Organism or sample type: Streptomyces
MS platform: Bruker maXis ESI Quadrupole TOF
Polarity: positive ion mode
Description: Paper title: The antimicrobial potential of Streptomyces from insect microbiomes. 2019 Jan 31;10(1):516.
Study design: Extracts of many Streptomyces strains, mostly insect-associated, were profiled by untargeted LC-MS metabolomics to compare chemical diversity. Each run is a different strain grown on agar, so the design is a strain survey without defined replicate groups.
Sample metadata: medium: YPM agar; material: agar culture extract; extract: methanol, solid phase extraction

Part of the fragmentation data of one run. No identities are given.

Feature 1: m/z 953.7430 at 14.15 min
953.744 → 1000 | 530.429 → 18 | 529.426 → 22 | 431.281 → 19 | 311.312 → 18 | 297.296 → 25 | 237.080 → 30 | 226.952 → 17 | 193.053 → 15 | 179.002 → 17

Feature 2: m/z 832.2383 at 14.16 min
415.035 → 163 | 357.068 → 187 | 356.070 → 279 | 355.070 → 1000 | 341.017 → 265 | 282.052 → 172 | 281.051 → 580 | 266.999 → 143 | 221.085 → 521 | 207.033 → 187

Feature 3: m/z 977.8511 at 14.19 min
977.852 → 1000 | 938.862 → 25 | 937.862 → 37 | 355.070 → 38 | 341.015 → 40 | 281.049 → 21 | 226.952 → 30 | 200.953 → 20 | 180.000 → 17 | 158.967 → 26

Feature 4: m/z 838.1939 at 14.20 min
838.196 → 1000 | 357.067 → 214 | 356.071 → 286 | 355.070 → 365 | 341.017 → 136 | 282.052 → 143 | 281.051 → 275 | 266.999 → 103 | 222.086 → 115 | 221.086 → 239

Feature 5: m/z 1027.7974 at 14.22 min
1027.799 → 1000 | 1025.801 → 547 | 1022.855 → 47 | 381.388 → 39 | 237.078 → 71 | 226.952 → 102

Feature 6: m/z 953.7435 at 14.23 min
953.745 → 1000 | 529.430 → 22 | 311.310 → 17 | 298.300 → 13 | 297.297 → 30 | 277.147 → 18 | 237.080 → 13 | 226.952 → 19 | 200.952 → 14 | 179.002 → 18

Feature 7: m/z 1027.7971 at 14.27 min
1027.798 → 1000 | 1025.801 → 536 | 615.508 → 44 | 237.080 → 87 | 226.952 → 123 | 200.951 → 65 | 158.965 → 39

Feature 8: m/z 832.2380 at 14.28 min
415.036 → 197 | 357.068 → 200 | 356.070 → 349 | 355.070 → 1000 | 341.018 → 351 | 282.052 → 218 | 281.051 → 642 | 267.000 → 226 | 221.085 → 478 | 207.033 → 192

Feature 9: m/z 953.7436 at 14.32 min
953.744 → 1000 | 950.826 → 15 | 530.429 → 13 | 529.430 → 22 | 446.339 → 13 | 311.313 → 17 | 297.297 → 29 | 226.951 → 26 | 200.953 → 15 | 179.002 → 17

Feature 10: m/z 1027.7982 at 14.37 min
1027.799 → 1000 | 1025.801 → 516 | 1023.860 → 47 | 237.078 → 42 | 226.952 → 104 | 200.953 → 99

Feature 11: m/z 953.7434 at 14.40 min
953.744 → 1000 | 530.434 → 17 | 529.425 → 26 | 311.311 → 29 | 298.299 → 24 | 297.297 → 38 | 263.095 → 23 | 200.955 → 17 | 193.053 → 19 | 179.002 → 17

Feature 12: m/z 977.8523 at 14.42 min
977.853 → 1000 | 940.858 → 19 | 939.863 → 26 | 938.864 → 25 | 937.858 → 19 | 572.858 → 14 | 226.953 → 20 | 200.953 → 14

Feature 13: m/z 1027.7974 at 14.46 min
1027.799 → 1000 | 1025.802 → 507 | 1023.862 → 60 | 237.079 → 61 | 226.951 → 102 | 200.952 → 44 | 158.965 → 41

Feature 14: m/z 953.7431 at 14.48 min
953.745 → 1000 | 546.862 → 12 | 530.428 → 17 | 529.429 → 26 | 446.337 → 13 | 311.312 → 19 | 297.297 → 24 | 226.951 → 24 | 193.053 → 18 | 179.001 → 13

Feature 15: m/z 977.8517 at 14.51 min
977.853 → 1000 | 938.861 → 30 | 937.862 → 36 | 200.955 → 15

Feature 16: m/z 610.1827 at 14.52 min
400.984 → 207 | 357.068 → 194 | 356.069 → 285 | 355.070 → 1000 | 282.052 → 118 | 281.051 → 469 | 268.000 → 142 | 266.999 → 635 | 221.085 → 578 | 147.068 → 164

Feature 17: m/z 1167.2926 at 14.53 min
1167.295 → 981 | 1165.296 → 1000 | 430.088 → 292 | 429.088 → 298 | 357.068 → 351 | 356.070 → 555 | 355.069 → 841 | 341.017 → 299 | 281.051 → 399 | 237.080 → 605

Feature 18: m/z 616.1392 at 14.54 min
616.139 → 1000 | 357.069 → 173 | 356.070 → 214 | 355.070 → 154 | 282.051 → 108 | 281.051 → 116 | 268.998 → 120 | 266.999 → 159 | 223.081 → 101 | 221.086 → 122

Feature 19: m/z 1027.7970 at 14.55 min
1027.799 → 1000 | 1025.803 → 471 | 603.490 → 49 | 237.080 → 44 | 226.952 → 81 | 200.952 → 92

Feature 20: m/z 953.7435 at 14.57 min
953.745 → 1000 | 949.828 → 15 | 530.431 → 17 | 529.428 → 17 | 446.336 → 14 | 311.314 → 17 | 298.299 → 21 | 297.297 → 27 | 226.953 → 19 | 200.954 → 19

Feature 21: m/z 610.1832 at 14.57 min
400.984 → 258 | 357.066 → 232 | 356.070 → 227 | 355.070 → 1000 | 281.051 → 447 | 267.999 → 161 | 266.999 → 761 | 221.085 → 579 | 200.953 → 161 | 147.068 → 147

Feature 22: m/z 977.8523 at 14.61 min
977.854 → 1000 | 939.866 → 14 | 938.866 → 18 | 937.861 → 15 | 226.952 → 13 | 200.952 → 28 | 158.965 → 17

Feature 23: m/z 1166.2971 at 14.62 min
1166.296 → 773 | 429.087 → 345 | 371.101 → 318 | 357.068 → 353 | 356.070 → 521 | 355.069 → 1000 | 341.018 → 472 | 282.052 → 260 | 281.051 → 467 | 237.080 → 556

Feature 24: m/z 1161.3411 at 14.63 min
430.089 → 163 | 429.088 → 391 | 371.102 → 219 | 357.067 → 177 | 356.071 → 372 | 355.070 → 1000 | 341.018 → 437 | 281.051 → 323 | 237.080 → 473 | 221.086 → 163

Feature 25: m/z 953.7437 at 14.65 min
953.745 → 1000 | 530.431 → 18 | 529.425 → 30 | 315.309 → 13 | 311.315 → 16 | 297.297 → 31 | 226.951 → 17 | 200.954 → 17 | 193.018 → 14 | 179.002 → 13

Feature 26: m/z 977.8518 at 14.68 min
977.853 → 1000 | 939.870 → 14 | 938.862 → 31 | 937.855 → 20 | 572.866 → 12 | 226.953 → 21 | 200.952 → 29 | 179.001 → 12

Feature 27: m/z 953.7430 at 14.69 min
953.745 → 1000 | 949.824 → 14 | 530.430 → 15 | 529.425 → 27 | 311.312 → 20 | 297.296 → 25 | 277.147 → 15 | 226.952 → 18 | 200.954 → 14 | 193.056 → 16

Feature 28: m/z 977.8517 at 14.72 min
977.853 → 1000 | 939.864 → 16 | 938.863 → 33 | 226.951 → 32 | 200.954 → 32 | 158.965 → 20

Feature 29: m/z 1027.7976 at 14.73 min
1027.799 → 1000 | 1025.802 → 612 | 1023.866 → 52 | 1022.868 → 51 | 237.080 → 37 | 226.952 → 83 | 200.954 → 68

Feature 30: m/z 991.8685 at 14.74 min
991.868 → 1000 | 938.864 → 33 | 226.952 → 101 | 200.953 → 55 | 158.967 → 40

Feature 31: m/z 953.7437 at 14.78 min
953.745 → 1000 | 949.826 → 14 | 530.430 → 24 | 529.431 → 20 | 445.334 → 14 | 298.300 → 12 | 297.297 → 22 | 267.034 → 15 | 263.099 → 13 | 226.952 → 26

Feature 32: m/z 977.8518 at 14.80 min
977.854 → 1000 | 939.865 → 24 | 938.864 → 36 | 937.862 → 20 | 226.952 → 24 | 200.954 → 32 | 179.000 → 23

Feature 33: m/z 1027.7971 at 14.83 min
1027.799 → 1000 | 1025.801 → 548 | 1023.860 → 54 | 297.299 → 42 | 249.082 → 45 | 226.953 → 58 | 200.955 → 53

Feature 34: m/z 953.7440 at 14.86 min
953.745 → 1000 | 547.438 → 14 | 529.430 → 22 | 445.332 → 16 | 311.314 → 22 | 298.301 → 25 | 297.297 → 50 | 226.952 → 14 | 193.052 → 14 | 179.002 → 19

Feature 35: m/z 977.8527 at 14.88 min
977.853 → 1000 | 940.864 → 15 | 939.865 → 14 | 938.863 → 35 | 937.856 → 21 | 226.951 → 27 | 200.954 → 27 | 179.001 → 12 | 158.966 → 15

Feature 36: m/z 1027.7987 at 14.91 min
1027.799 → 1000 | 1025.802 → 650 | 1023.875 → 81 | 237.079 → 71 | 226.951 → 71 | 200.953 → 75

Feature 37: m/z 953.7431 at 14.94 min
953.744 → 1000 | 530.432 → 17 | 431.281 → 16 | 311.313 → 18 | 298.299 → 19 | 297.297 → 48 | 267.034 → 16 | 200.953 → 16 | 179.000 → 17 | 158.966 → 21

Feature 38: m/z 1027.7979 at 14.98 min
1027.801 → 1000 | 1025.801 → 795 | 1023.872 → 47 | 1022.866 → 40 | 1021.850 → 41 | 237.080 → 53 | 226.952 → 77 | 200.953 → 70 | 158.965 → 89

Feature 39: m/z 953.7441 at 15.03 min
953.745 → 1000 | 697.615 → 13 | 530.431 → 19 | 529.428 → 26 | 445.336 → 17 | 311.314 → 24 | 297.297 → 30 | 226.952 → 18 | 200.953 → 14 | 179.002 → 18

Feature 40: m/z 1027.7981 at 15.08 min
1027.800 → 1000 | 1025.802 → 711 | 1022.864 → 72 | 615.505 → 55 | 237.079 → 71 | 226.951 → 82 | 200.954 → 132 | 158.966 → 65

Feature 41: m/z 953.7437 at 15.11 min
953.745 → 1000 | 949.829 → 16 | 530.432 → 20 | 529.428 → 13 | 315.309 → 11 | 311.313 → 18 | 297.299 → 29 | 277.148 → 17 | 200.953 → 19 | 179.003 → 14

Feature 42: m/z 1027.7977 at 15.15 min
1027.800 → 1000 | 1025.803 → 616 | 1023.866 → 40 | 1022.858 → 45 | 602.488 → 35 | 297.294 → 43 | 249.080 → 60 | 237.080 → 87 | 226.951 → 81 | 200.953 → 66

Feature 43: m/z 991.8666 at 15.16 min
991.870 → 1000 | 226.953 → 54 | 200.954 → 93

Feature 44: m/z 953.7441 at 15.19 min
953.745 → 1000 | 529.427 → 15 | 445.332 → 15 | 311.312 → 22 | 298.300 → 19 | 297.297 → 37 | 277.145 → 14 | 226.952 → 18 | 193.055 → 13 | 179.003 → 26

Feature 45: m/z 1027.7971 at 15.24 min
1027.800 → 1000 | 1025.962 → 46 | 1025.801 → 505 | 1023.865 → 46 | 1022.864 → 64 | 238.081 → 41 | 237.080 → 57 | 226.951 → 46 | 200.953 → 61 | 158.966 → 35

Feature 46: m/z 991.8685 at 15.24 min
991.868 → 1000 | 988.236 → 33 | 938.871 → 34 | 937.868 → 36 | 226.951 → 56 | 216.943 → 44 | 200.954 → 49

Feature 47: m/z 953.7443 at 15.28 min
953.745 → 1000 | 530.431 → 18 | 529.430 → 16 | 445.334 → 18 | 311.311 → 23 | 297.298 → 37 | 277.146 → 14 | 200.953 → 16 | 193.052 → 17 | 179.003 → 22

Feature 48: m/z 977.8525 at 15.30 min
977.854 → 1000 | 939.865 → 29 | 938.866 → 48 | 415.037 → 27 | 355.072 → 34 | 341.018 → 32 | 281.051 → 38 | 226.952 → 25 | 221.086 → 22 | 200.952 → 26

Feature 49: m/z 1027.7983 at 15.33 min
1027.801 → 1000 | 1025.802 → 769 | 1022.867 → 63 | 783.686 → 80 | 602.492 → 66 | 417.265 → 51 | 237.081 → 48 | 226.952 → 143 | 200.955 → 54 | 158.966 → 63

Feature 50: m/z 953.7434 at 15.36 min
953.745 → 1000 | 949.821 → 14 | 529.429 → 19 | 312.312 → 12 | 311.312 → 14 | 298.298 → 17 | 297.298 → 27 | 226.952 → 26 | 200.954 → 20 | 193.055 → 19

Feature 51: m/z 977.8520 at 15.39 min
977.854 → 1000 | 939.861 → 21 | 938.862 → 35 | 355.071 → 41 | 341.017 → 38 | 281.052 → 58 | 226.952 → 32 | 221.085 → 41 | 207.033 → 24 | 200.953 → 24

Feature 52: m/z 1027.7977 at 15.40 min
1027.799 → 1000 | 1025.802 → 798 | 1024.856 → 43 | 1023.865 → 49 | 1022.868 → 54 | 381.389 → 47 | 237.080 → 97 | 226.950 → 49 | 200.952 → 78

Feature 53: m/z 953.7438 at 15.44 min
953.745 → 1000 | 530.429 → 25 | 529.429 → 20 | 311.313 → 26 | 297.297 → 46 | 267.033 → 16 | 226.954 → 19 | 200.952 → 18 | 193.054 → 20 | 179.003 → 23

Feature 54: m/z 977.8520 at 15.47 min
977.852 → 1000 | 939.862 → 23 | 938.865 → 36 | 429.090 → 23 | 355.071 → 43 | 341.016 → 36 | 281.051 → 58 | 226.952 → 23 | 221.084 → 39 | 158.965 → 33

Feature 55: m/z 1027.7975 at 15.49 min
1027.798 → 1000 | 1025.801 → 477 | 1023.878 → 36 | 249.079 → 42 | 238.081 → 43 | 237.079 → 213 | 200.953 → 51 | 158.965 → 52

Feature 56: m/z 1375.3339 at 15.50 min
1375.338 → 505 | 1373.336 → 327 | 430.089 → 292 | 429.088 → 485 | 371.101 → 376 | 357.068 → 316 | 356.070 → 463 | 355.070 → 1000 | 341.017 → 384 | 281.051 → 398

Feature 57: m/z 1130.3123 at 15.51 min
430.089 → 198 | 429.089 → 570 | 356.070 → 328 | 355.070 → 1000 | 341.018 → 421 | 295.103 → 183 | 282.052 → 189 | 281.051 → 646 | 221.085 → 693 | 207.033 → 352
